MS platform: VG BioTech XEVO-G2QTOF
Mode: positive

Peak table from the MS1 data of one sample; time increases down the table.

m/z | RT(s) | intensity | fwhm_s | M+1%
214.842 | 53 | 3.6e2 | 1 | -
223.970 | 53 | 4.7e2 | 1 | -
189.135 | 53 | 7.2e2 | 2 | -
219.030 | 53 | 4.1e2 | 1 | -
252.015 | 53 | 3.3e2 | 2 | -
173.020 | 54 | 7.4e2 | 3 | -
176.895 | 54 | 5.3e2 | 1 | -
312.825 | 54 | 4.1e2 | 1 | -
98.984 | 54 | 9.2e2 | 4 | -
285.016 | 54 | 8.1e2 | 2 | -
285.011 | 54 | 6.7e2 | 3 | -
247.058 | 54 | 8.3e2 | 4 | -
113.071 | 54 | 4.0e2 | 1 | -
458.900 | 54 | 3.4e2 | 2 | -
222.026 | 54 | 3.1e2 | 1 | -
123.079 | 55 | 3.5e2 | 1 | -
407.908 | 55 | 3.8e2 | 1 | -
298.996 | 55 | 3.7e2 | 1 | -
281.109 | 55 | 4.1e2 | 1 | -
407.917 | 55 | 3.5e2 | 0 | -
115.088 | 55 | 3.2e2 | 2 | -
273.974 | 55 | 6.8e2 | 1 | -
304.150 | 55 | 3.7e2 | 1 | -
504.985 | 56 | 4.8e2 | 1 | -
176.103 | 56 | 7.9e2 | 4 | -
281.052 | 56 | 3.5e2 | 1 | -
662.093 | 56 | 7.0e2 | 1 | -
565.007 | 56 | 3.2e2 | 1 | -
283.136 | 56 | 3.9e2 | 1 | -
344.118 | 56 | 5.9e2 | 1 | -
261.034 | 56 | 3.4e2 | 1 | -
624.146 | 56 | 9.1e2 | 1 | -
344.128 | 56 | 7.5e2 | 1 | -
143.081 | 56 | 6.4e2 | 1 | -
136.081 | 56 | 6.3e2 | 1 | -
343.145 | 56 | 4.3e2 | 1 | -
640.095 | 56 | 3.7e2 | 1 | -
328.116 | 57 | 8.1e2 | 1 | -
299.132 | 57 | 6.1e2 | 1 | -
301.112 | 57 | 5.4e2 | 1 | -
136.077 | 57 | 3.8e2 | 1 | -
371.165 | 57 | 3.7e2 | 1 | -
315.124 | 57 | 3.8e2 | 2 | -
771.184 | 57 | 3.2e2 | 1 | -
203.148 | 57 | 6.8e2 | 1 | -
315.120 | 57 | 4.5e2 | 1 | -
345.117 | 57 | 4.2e2 | 0 | -
738.197 | 57 | 3.4e2 | 1 | -
576.134 | 57 | 8.4e2 | 1 | 31
329.098 | 57 | 4.5e2 | 1 | -
285.115 | 57 | 4.0e2 | 0 | -
134.045 | 57 | 4.8e2 | 2 | -
555.131 | 57 | 8.6e2 | 1 | -
576.124 | 57 | 4.9e2 | 0 | -
544.137 | 57 | 4.5e2 | 1 | -
109.028 | 57 | 4.9e2 | 3 | -
397.056 | 58 | 5.4e2 | 1 | -
554.163 | 58 | 4.9e2 | 2 | -
175.108 | 58 | 4.5e2 | 1 | -
294.039 | 58 | 4.2e2 | 2 | -
585.107 | 58 | 7.1e2 | 1 | -
203.151 | 58 | 5.9e2 | 2 | -
540.108 | 58 | 4.1e2 | 2 | -
256.079 | 58 | 3.7e2 | 1 | -
124.039 | 58 | 8.3e2 | 2 | -
461.992 | 58 | 5.2e2 | 1 | -
303.135 | 58 | 4.6e2 | 1 | -
490.170 | 58 | 3.6e2 | 2 | -
584.124 | 58 | 9.1e2 | 1 | -
504.173 | 58 | 5.4e2 | 1 | -
346.078 | 58 | 4.2e2 | 1 | -
99.045 | 58 | 3.8e2 | 1 | -
460.144 | 58 | 3.5e2 | 1 | -
330.121 | 58 | 3.3e2 | 1 | -
633.110 | 58 | 9.3e2 | 1 | -
591.068 | 58 | 5.2e2 | 1 | -
505.172 | 58 | 5.1e2 | 1 | -
113.023 | 58 | 4.9e2 | 1 | -
183.033 | 58 | 4.8e2 | 2 | -
459.196 | 58 | 4.1e2 | 1 | -
247.056 | 58 | 3.5e2 | 1 | -
289.090 | 58 | 3.5e2 | 2 | -
783.211 | 58 | 3.3e2 | 2 | -
213.064 | 58 | 8.4e2 | 1 | -
532.218 | 58 | 4.3e2 | 1 | -
361.093 | 58 | 3.8e2 | 2 | -
329.131 | 58 | 3.6e2 | 1 | -
441.101 | 58 | 7.0e2 | 1 | 37
345.084 | 58 | 5.3e2 | 1 | -
477.023 | 58 | 4.3e2 | 1 | -
136.063 | 58 | 4.3e2 | 2 | -
462.004 | 58 | 3.2e2 | 1 | -
117.037 | 58 | 4.1e2 | 2 | -
214.066 | 58 | 3.7e2 | 1 | -
391.066 | 58 | 9.1e2 | 2 | 24
97.029 | 58 | 7.1e2 | 3 | -
556.124 | 58 | 5.9e2 | 1 | -
98.060 | 58 | 4.8e2 | 2 | -
199.065 | 58 | 4.7e2 | 1 | -
440.053 | 58 | 4.0e2 | 2 | -
275.999 | 59 | 5.4e2 | 1 | -
184.027 | 59 | 5.1e2 | 2 | -
482.108 | 59 | 4.7e2 | 2 | -
238.039 | 59 | 3.9e2 | 0 | -
168.065 | 59 | 3.7e2 | 1 | -
204.086 | 59 | 3.4e2 | 2 | -
835.105 | 59 | 3.1e2 | 2 | -
585.111 | 59 | 6.8e2 | 1 | -
664.113 | 59 | 5.9e2 | 2 | -
633.119 | 59 | 5.5e2 | 1 | 44
670.182 | 59 | 4.3e2 | 2 | -
115.038 | 59 | 4.0e2 | 1 | -
783.228 | 59 | 3.3e2 | 1 | 35
377.050 | 59 | 3.3e2 | 1 | -
150.078 | 59 | 3.3e2 | 2 | -
87.026 | 59 | 7.8e2 | 2 | -
129.058 | 59 | 7.7e2 | 3 | -
263.087 | 59 | 7.2e2 | 2 | -
361.100 | 59 | 4.3e2 | 1 | -
409.115 | 59 | 3.4e2 | 1 | -
303.136 | 59 | 3.4e2 | 1 | -
342.129 | 59 | 3.2e2 | 1 | -
178.036 | 59 | 3.2e2 | 2 | -
382.082 | 59 | 9.3e2 | 4 | -
834.090 | 59 | 9.3e2 | 2 | -
129.037 | 59 | 8.3e2 | 2 | -
613.160 | 59 | 3.7e2 | 1 | -
276.011 | 59 | 3.2e2 | 1 | -
382.037 | 59 | 9.2e2 | 1 | -
795.154 | 59 | 7.7e2 | 1 | -
383.081 | 59 | 7.7e2 | 3 | -
345.084 | 59 | 7.4e2 | 1 | -
276.002 | 59 | 7.2e2 | 1 | 17
250.014 | 59 | 6.5e2 | 1 | -
129.062 | 59 | 6.3e2 | 3 | -
569.143 | 59 | 5.5e2 | 1 | -
504.164 | 59 | 5.1e2 | 1 | -
69.034 | 59 | 4.4e2 | 2 | -
133.014 | 59 | 4.0e2 | 2 | -
818.122 | 59 | 3.3e2 | 3 | -
478.010 | 59 | 6.6e2 | 2 | -
536.032 | 59 | 4.8e2 | 1 | -
118.073 | 59 | 4.3e2 | 1 | -
229.156 | 59 | 4.2e2 | 1 | -
238.036 | 59 | 3.8e2 | 1 | -
199.060 | 59 | 3.5e2 | 1 | -
133.059 | 59 | 3.4e2 | 1 | -
225.016 | 59 | 5.1e2 | 1 | -
157.015 | 59 | 4.2e2 | 1 | -
591.090 | 59 | 3.5e2 | 1 | -
397.063 | 59 | 8.3e2 | 1 | -
543.138 | 59 | 7.0e2 | 0 | -
97.031 | 59 | 5.5e2 | 1 | -
184.076 | 59 | 4.9e2 | 1 | -
664.123 | 59 | 3.9e2 | 1 | -
146.092 | 59 | 3.2e2 | 0 | -
279.051 | 59 | 5.7e2 | 1 | -
539.112 | 59 | 4.6e2 | 1 | -
482.115 | 59 | 4.3e2 | 1 | -
461.992 | 59 | 3.5e2 | 1 | -
174.077 | 60 | 4.9e2 | 2 | -
214.054 | 60 | 5.9e2 | 2 | -
407.109 | 60 | 7.4e2 | 1 | -
299.118 | 60 | 4.3e2 | 1 | -
157.012 | 60 | 4.1e2 | 2 | -
348.071 | 60 | 8.2e2 | 2 | -
553.153 | 60 | 6.2e2 | 1 | -
128.069 | 60 | 4.9e2 | 1 | -
795.143 | 60 | 4.7e2 | 1 | -
361.095 | 60 | 4.0e2 | 1 | -
207.053 | 60 | 3.6e2 | 2 | -
613.155 | 60 | 3.5e2 | 1 | -
241.159 | 60 | 5.3e2 | 1 | -
229.157 | 60 | 4.2e2 | 1 | -
313.131 | 60 | 3.7e2 | 1 | -
142.068 | 60 | 3.9e2 | 1 | -
136.060 | 60 | 3.9e2 | 2 | -
265.114 | 60 | 3.2e2 | 1 | -
214.062 | 60 | 4.1e2 | 1 | -
491.971 | 60 | 3.9e2 | 1 | -
234.002 | 60 | 6.6e2 | 1 | -
207.050 | 60 | 4.4e2 | 1 | -
215.137 | 61 | 4.9e2 | 1 | -
460.204 | 61 | 4.7e2 | 3 | -
503.147 | 61 | 4.5e2 | 3 | -
129.040 | 61 | 3.2e2 | 1 | -
783.086 | 61 | 5.5e2 | 2 | 35
372.103 | 61 | 3.9e2 | 1 | -
410.076 | 61 | 3.7e2 | 2 | -
180.049 | 61 | 7.3e2 | 1 | -
146.062 | 61 | 6.7e2 | 4 | -
513.965 | 61 | 5.6e2 | 2 | -
130.086 | 61 | 5.1e2 | 2 | -
118.034 | 61 | 4.6e2 | 1 | -
198.063 | 61 | 4.1e2 | 1 | -
128.033 | 61 | 3.2e2 | 1 | -
189.038 | 61 | 5.4e2 | 2 | -
157.014 | 61 | 4.0e2 | 5 | -
133.049 | 61 | 3.5e2 | 1 | -
197.068 | 61 | 9.2e2 | 1 | -
169.036 | 61 | 6.5e2 | 3 | -
181.043 | 61 | 5.6e2 | 1 | -
128.071 | 61 | 5.1e2 | 3 | -
245.058 | 61 | 6.3e2 | 3 | -
311.086 | 61 | 3.4e2 | 1 | -
268.104 | 61 | 3.4e2 | 1 | -
174.073 | 61 | 3.3e2 | 1 | -
348.046 | 61 | 3.3e2 | 1 | -
291.061 | 62 | 5.6e2 | 2 | -
290.082 | 62 | 5.0e2 | 1 | -
491.972 | 62 | 3.9e2 | 1 | -
181.047 | 62 | 5.9e2 | 1 | -
348.067 | 62 | 5.1e2 | 1 | -
299.120 | 62 | 4.8e2 | 2 | -
175.120 | 62 | 5.5e2 | 1 | -
76.023 | 62 | 3.1e2 | 2 | -
144.010 | 62 | 4.2e2 | 1 | -
438.050 | 62 | 3.5e2 | 1 | -
72.081 | 62 | 8.8e2 | 2 | -
299.112 | 62 | 3.2e2 | 3 | -
189.039 | 62 | 4.1e2 | 4 | -
146.059 | 62 | 5.4e2 | 1 | -
230.993 | 62 | 4.1e2 | 3 | -
175.117 | 63 | 6.6e2 | 3 | -
197.063 | 63 | 7.0e2 | 2 | -
234.023 | 63 | 3.3e2 | 2 | -
261.035 | 65 | 4.1e2 | 2 | -
275.993 | 65 | 3.6e2 | 3 | -
261.039 | 65 | 6.6e2 | 3 | -
172.978 | 65 | 4.1e2 | 2 | -
193.929 | 65 | 3.5e2 | 4 | -
98.987 | 65 | 4.7e2 | 1 | -
175.119 | 66 | 5.4e2 | 4 | -
261.029 | 66 | 3.2e2 | 1 | -
162.017 | 67 | 3.9e2 | 1 | -
212.059 | 67 | 3.6e2 | 1 | -
396.055 | 67 | 5.3e2 | 3 | -
233.056 | 67 | 4.3e2 | 1 | -
263.087 | 68 | 8.0e2 | 7 | -
157.013 | 68 | 4.3e2 | 3 | -
189.037 | 68 | 3.6e2 | 1 | -
405.013 | 68 | 3.2e2 | 1 | -
281.051 | 68 | 3.2e2 | 1 | -
113.964 | 69 | 4.0e2 | 2 | -
309.089 | 69 | 4.7e2 | 2 | -
193.930 | 69 | 3.7e2 | 1 | -
233.059 | 69 | 6.9e2 | 2 | -
85.028 | 69 | 4.2e2 | 0 | -
197.063 | 69 | 3.6e2 | 1 | -
118.084 | 69 | 3.5e2 | 2 | -
233.063 | 70 | 3.4e2 | 1 | -
157.015 | 70 | 3.6e2 | 3 | -
113.023 | 71 | 6.4e2 | 5 | -
263.085 | 71 | 6.0e2 | 1 | -
157.012 | 71 | 4.6e2 | 1 | -
309.094 | 72 | 4.9e2 | 3 | -
229.952 | 72 | 4.2e2 | 2 | -
129.018 | 73 | 8.7e2 | 3 | -
229.949 | 73 | 4.3e2 | 1 | -
279.093 | 73 | 3.4e2 | 1 | -
309.095 | 74 | 5.6e2 | 3 | -
127.040 | 74 | 3.6e2 | 2 | -
124.042 | 74 | 3.8e2 | 1 | -
124.038 | 74 | 3.8e2 | 1 | -
113.964 | 74 | 3.4e2 | 3 | -
162.023 | 74 | 6.5e2 | 4 | -
263.085 | 75 | 3.3e2 | 1 | -
233.063 | 75 | 3.7e2 | 2 | -
233.059 | 75 | 4.9e2 | 1 | -
263.085 | 77 | 4.5e2 | 3 | -
72.081 | 77 | 4.1e2 | 4 | -
174.076 | 77 | 3.5e2 | 2 | -
150.056 | 77 | 3.2e2 | 1 | -
162.019 | 78 | 5.1e2 | 1 | -
309.095 | 78 | 5.5e2 | 1 | -
213.067 | 78 | 3.2e2 | 2 | -
158.959 | 78 | 6.6e2 | 1 | -
158.963 | 78 | 6.3e2 | 3 | -
182.030 | 78 | 3.3e2 | 3 | -
309.090 | 79 | 5.4e2 | 3 | -
128.950 | 79 | 4.2e2 | 1 | -
193.931 | 79 | 3.2e2 | 1 | -
309.098 | 79 | 3.4e2 | 1 | -
157.015 | 79 | 3.3e2 | 1 | -
113.965 | 79 | 3.5e2 | 1 | -
263.089 | 80 | 3.7e2 | 1 | -
193.929 | 80 | 3.6e2 | 3 | -
130.966 | 80 | 3.3e2 | 3 | -
196.068 | 80 | 4.6e2 | 1 | -
162.021 | 80 | 5.7e2 | 1 | -
263.084 | 80 | 3.5e2 | 1 | -
212.054 | 80 | 7.0e2 | 1 | -
130.086 | 80 | 4.6e2 | 2 | -
128.950 | 81 | 3.4e2 | 3 | -
182.028 | 81 | 4.9e2 | 1 | -
135.945 | 81 | 5.0e2 | 1 | -
130.088 | 81 | 3.2e2 | 1 | -
196.060 | 81 | 4.9e2 | 1 | -
196.065 | 82 | 4.5e2 | 1 | -
163.940 | 82 | 3.2e2 | 0 | -
128.952 | 82 | 3.6e2 | 1 | -
157.009 | 83 | 3.2e2 | 1 | -
309.093 | 83 | 7.4e2 | 1 | -
118.032 | 84 | 8.5e2 | 3 | -
263.085 | 84 | 3.2e2 | 2 | -
310.089 | 84 | 3.7e2 | 1 | -
169.036 | 85 | 3.3e2 | 2 | -
396.994 | 85 | 4.8e2 | 2 | -
281.047 | 85 | 3.5e2 | 1 | -
118.034 | 85 | 7.4e2 | 2 | -
113.964 | 86 | 5.9e2 | 4 | -
180.049 | 86 | 3.2e2 | 1 | -
113.962 | 87 | 3.3e2 | 1 | -
186.953 | 87 | 3.6e2 | 1 | -
186.957 | 87 | 3.4e2 | 1 | -
135.945 | 87 | 4.0e2 | 1 | -
310.087 | 88 | 4.8e2 | 3 | -
113.965 | 88 | 5.0e2 | 2 | -
128.950 | 88 | 4.2e2 | 1 | -
245.060 | 88 | 3.2e2 | 1 | -
196.045 | 89 | 4.6e2 | 1 | -
303.138 | 89 | 4.0e2 | 1 | -
113.963 | 89 | 4.7e2 | 1 | -
193.929 | 89 | 4.1e2 | 1 | -
348.068 | 89 | 4.9e2 | 4 | -
135.945 | 90 | 3.5e2 | 3 | -
196.045 | 90 | 6.5e2 | 1 | 19
290.081 | 90 | 3.2e2 | 1 | -
310.086 | 90 | 5.2e2 | 1 | -
196.042 | 91 | 3.9e2 | 1 | -
144.011 | 91 | 3.2e2 | 1 | -
302.133 | 91 | 4.0e2 | 1 | -
163.940 | 92 | 3.5e2 | 5 | -
169.035 | 92 | 7.9e2 | 5 | -
180.047 | 92 | 3.8e2 | 1 | -
169.038 | 92 | 6.5e2 | 1 | -
281.048 | 92 | 3.6e2 | 3 | -
130.967 | 93 | 4.0e2 | 1 | -
310.096 | 93 | 5.9e2 | 1 | -
169.033 | 93 | 4.5e2 | 3 | -
116.070 | 93 | 3.8e2 | 3 | -
158.961 | 94 | 8.8e2 | 3 | -
281.053 | 94 | 4.1e2 | 3 | -
234.057 | 96 | 3.2e2 | 2 | -
163.025 | 96 | 3.3e2 | 2 | -
76.021 | 96 | 3.2e2 | 3 | -
196.046 | 96 | 7.7e2 | 4 | 7
290.076 | 96 | 3.8e2 | 1 | -
245.058 | 97 | 5.3e2 | 4 | -
281.049 | 97 | 4.4e2 | 2 | -
181.046 | 97 | 5.7e2 | 1 | -
291.066 | 97 | 6.2e2 | 4 | -
234.060 | 97 | 5.3e2 | 1 | -
181.042 | 97 | 4.2e2 | 1 | -
180.052 | 97 | 6.2e2 | 1 | -
144.013 | 97 | 4.5e2 | 2 | -
135.945 | 98 | 3.9e2 | 6 | -
144.010 | 98 | 3.7e2 | 1 | -
181.047 | 98 | 4.0e2 | 2 | -
113.966 | 98 | 3.2e2 | 1 | -
143.961 | 98 | 3.3e2 | 2 | -
186.956 | 99 | 4.6e2 | 2 | -
163.941 | 99 | 3.3e2 | 3 | -
290.081 | 99 | 3.7e2 | 1 | -
135.945 | 99 | 3.5e2 | 2 | -
245.066 | 99 | 3.3e2 | 0 | -
164.074 | 99 | 3.7e2 | 1 | -
291.066 | 99 | 3.3e2 | 0 | -
281.055 | 100 | 3.4e2 | 1 | -
182.079 | 101 | 3.3e2 | 1 | -
358.103 | 101 | 4.5e2 | 1 | -
128.950 | 101 | 5.5e2 | 1 | -
130.967 | 101 | 3.3e2 | 4 | -
186.958 | 101 | 4.1e2 | 1 | -
186.955 | 101 | 4.1e2 | 1 | -
233.058 | 101 | 3.2e2 | 1 | -
482.111 | 102 | 4.0e2 | 1 | -
256.960 | 102 | 3.6e2 | 1 | -
135.945 | 102 | 4.6e2 | 2 | -
281.048 | 103 | 3.5e2 | 1 | -
179.044 | 103 | 3.7e2 | 1 | -
211.961 | 103 | 5.5e2 | 1 | -
205.951 | 103 | 4.0e2 | 2 | 23
281.053 | 103 | 3.9e2 | 1 | -
411.006 | 103 | 3.8e2 | 1 | -
163.939 | 103 | 3.7e2 | 1 | -
358.099 | 103 | 6.3e2 | 2 | -
164.074 | 104 | 3.1e2 | 2 | -
326.964 | 104 | 3.9e2 | 1 | -
182.081 | 104 | 4.1e2 | 2 | -
146.062 | 104 | 3.2e2 | 1 | -
411.008 | 105 | 5.1e2 | 3 | -
256.963 | 105 | 3.6e2 | 2 | -
358.101 | 105 | 6.0e2 | 2 | -
179.051 | 105 | 4.1e2 | 1 | -
233.942 | 105 | 3.6e2 | 1 | -
168.062 | 106 | 3.4e2 | 1 | -
158.961 | 106 | 8.4e2 | 3 | -
182.985 | 106 | 3.8e2 | 1 | -
205.950 | 106 | 3.6e2 | 3 | -
